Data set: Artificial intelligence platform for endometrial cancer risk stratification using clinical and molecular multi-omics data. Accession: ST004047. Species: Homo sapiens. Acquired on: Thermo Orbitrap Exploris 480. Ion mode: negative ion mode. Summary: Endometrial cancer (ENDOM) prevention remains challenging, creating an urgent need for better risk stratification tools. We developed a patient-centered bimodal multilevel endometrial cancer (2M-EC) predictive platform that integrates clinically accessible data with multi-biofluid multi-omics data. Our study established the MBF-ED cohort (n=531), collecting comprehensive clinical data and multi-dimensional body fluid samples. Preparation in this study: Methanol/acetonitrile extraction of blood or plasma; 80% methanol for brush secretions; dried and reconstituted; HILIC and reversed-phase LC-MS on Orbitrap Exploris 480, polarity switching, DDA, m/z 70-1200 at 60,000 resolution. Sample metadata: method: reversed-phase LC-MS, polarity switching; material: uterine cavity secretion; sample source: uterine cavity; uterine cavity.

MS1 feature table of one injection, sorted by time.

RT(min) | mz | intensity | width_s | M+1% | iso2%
0.83 | 356.121 | 7.2e5 | 3 | - | -
0.83 | 215.067 | 7.0e5 | 3 | - | -
0.83 | 742.067 | 6.4e5 | 5 | - | -
0.83 | 380.003 | 6.1e5 | 5 | - | -
0.83 | 598.012 | 6.0e5 | 3 | - | -
0.83 | 311.074 | 5.9e5 | 4 | - | -
0.83 | 187.109 | 5.5e5 | 7 | - | -
0.83 | 196.061 | 5.3e5 | 4 | - | -
0.84 | 124.015 | 5.6e6 | 3 | - | -
0.84 | 342.044 | 5.3e6 | 4 | 14 | -
0.84 | 362.051 | 5.1e6 | 4 | 12 | -
0.84 | 240.051 | 5.0e6 | 4 | - | -
0.84 | 147.030 | 4.7e6 | 4 | - | -
0.84 | 288.120 | 4.6e6 | 3 | 15 | -
0.84 | 168.018 | 4.4e6 | 3 | - | -
0.84 | 404.014 | 4.2e6 | 3 | - | -
0.84 | 360.071 | 4.0e6 | 3 | - | -
0.84 | 116.035 | 3.9e6 | 4 | - | -
0.84 | 101.024 | 3.2e6 | 6 | - | -
0.84 | 331.072 | 3.1e6 | 3 | - | -
0.84 | 306.077 | 3.1e6 | 4 | - | -
0.84 | 89.029 | 3.0e6 | 3 | - | -
0.84 | 671.083 | 2.8e6 | 4 | 25 | -
0.84 | 303.049 | 2.8e6 | 3 | - | -
0.84 | 649.101 | 2.7e6 | 4 | 26 | -
0.84 | 129.019 | 2.7e6 | 3 | - | -
0.84 | 71.014 | 2.7e6 | 6 | - | -
0.84 | 194.013 | 2.7e6 | 3 | - | -
0.84 | 322.045 | 2.6e6 | 4 | - | -
0.84 | 130.051 | 2.6e6 | 4 | - | -
0.84 | 111.009 | 2.5e6 | 6 | - | -
0.84 | 285.073 | 2.4e6 | 3 | - | -
0.84 | 693.064 | 2.4e6 | 4 | 30 | -
0.84 | 110.025 | 2.3e6 | 4 | - | -
0.84 | 219.019 | 2.3e6 | 3 | - | -
0.84 | 303.083 | 2.0e6 | 3 | - | -
0.84 | 226.977 | 2.0e6 | 3 | - | -
0.84 | 260.023 | 2.0e6 | 3 | - | -
0.84 | 347.040 | 2.0e6 | 3 | - | -
0.84 | 664.118 | 1.7e6 | 4 | - | -
0.84 | 178.018 | 1.7e6 | 3 | - | -
0.84 | 773.198 | 1.6e6 | 3 | - | -
0.84 | 188.056 | 1.6e6 | 4 | - | -
0.84 | 406.011 | 1.6e6 | 3 | - | -
0.84 | 160.062 | 1.5e6 | 4 | - | -
0.84 | 400.003 | 1.5e6 | 3 | - | -
0.84 | 327.029 | 1.3e6 | 3 | - | -
0.84 | 318.061 | 1.3e6 | 3 | - | -
0.84 | 305.018 | 1.2e6 | 3 | - | -
0.84 | 200.056 | 1.2e6 | 3 | - | -
0.84 | 782.144 | 1.2e6 | 3 | - | -
0.84 | 554.123 | 1.2e6 | 5 | - | -
0.84 | 310.102 | 1.2e6 | 3 | - | -
0.84 | 231.027 | 1.2e6 | 3 | - | -
0.84 | 572.080 | 1.2e6 | 4 | - | -
0.84 | 461.973 | 1.1e6 | 3 | - | -
0.84 | 224.023 | 1.1e6 | 3 | - | -
0.84 | 395.003 | 1.1e6 | 3 | - | -
0.84 | 325.065 | 1.1e6 | 3 | - | -
0.84 | 89.031 | 1.1e6 | 2 | - | -
0.84 | 376.066 | 1.0e6 | 3 | - | -
0.84 | 305.047 | 9.9e5 | 3 | - | -
0.84 | 213.889 | 8.6e5 | 3 | - | -
0.84 | 421.985 | 8.6e5 | 4 | - | -
0.84 | 155.046 | 8.5e5 | 4 | - | -
0.84 | 353.054 | 7.7e5 | 3 | - | -
0.84 | 737.047 | 7.4e5 | 3 | - | -
0.84 | 125.873 | 6.3e5 | 3 | - | -
0.84 | 70.348 | 5.7e5 | 3 | - | -
0.84 | 256.094 | 5.5e5 | 3 | - | -
0.85 | 115.004 | 3.0e6 | 9 | - | -
0.85 | 947.785 | 2.9e6 | 5 | 23 | -
0.85 | 161.046 | 1.7e6 | 4 | - | -
0.85 | 294.933 | 1.5e6 | 3 | - | -
0.85 | 289.104 | 1.3e6 | 3 | - | -
0.85 | 173.009 | 1.2e6 | 5 | - | -
0.85 | 99.008 | 1.1e6 | 3 | - | -
0.85 | 453.075 | 9.0e5 | 3 | - | -
0.85 | 211.001 | 8.6e5 | 9 | - | -
0.85 | 284.041 | 8.4e5 | 3 | - | -
0.85 | 270.960 | 8.3e5 | 6 | - | -
0.85 | 171.006 | 8.1e5 | 17 | - | -
0.85 | 620.020 | 7.3e5 | 5 | - | -
0.85 | 394.002 | 7.2e5 | 3 | - | -
0.85 | 100.040 | 6.5e5 | 8 | - | -
0.85 | 72.993 | 6.4e5 | 11 | - | -
0.85 | 262.900 | 6.3e5 | 6 | - | -
0.85 | 606.074 | 6.2e5 | 11 | - | -
0.85 | 122.025 | 5.9e5 | 17 | - | -
0.85 | 148.044 | 5.6e5 | 20 | - | -
0.85 | 222.999 | 5.6e5 | 5 | - | -
0.85 | 278.125 | 5.3e5 | 3 | - | -
0.85 | 416.984 | 5.2e5 | 3 | - | -
0.86 | 376.118 | 4.9e6 | 3 | 15 | -
0.86 | 259.022 | 1.7e6 | 22 | - | -
0.86 | 398.100 | 1.1e6 | 3 | - | -
0.86 | 216.051 | 9.4e5 | 7 | - | -
0.86 | 588.075 | 8.3e5 | 7 | - | -
0.86 | 196.910 | 6.9e5 | 2 | - | -
0.86 | 85.030 | 6.8e5 | 6 | - | -
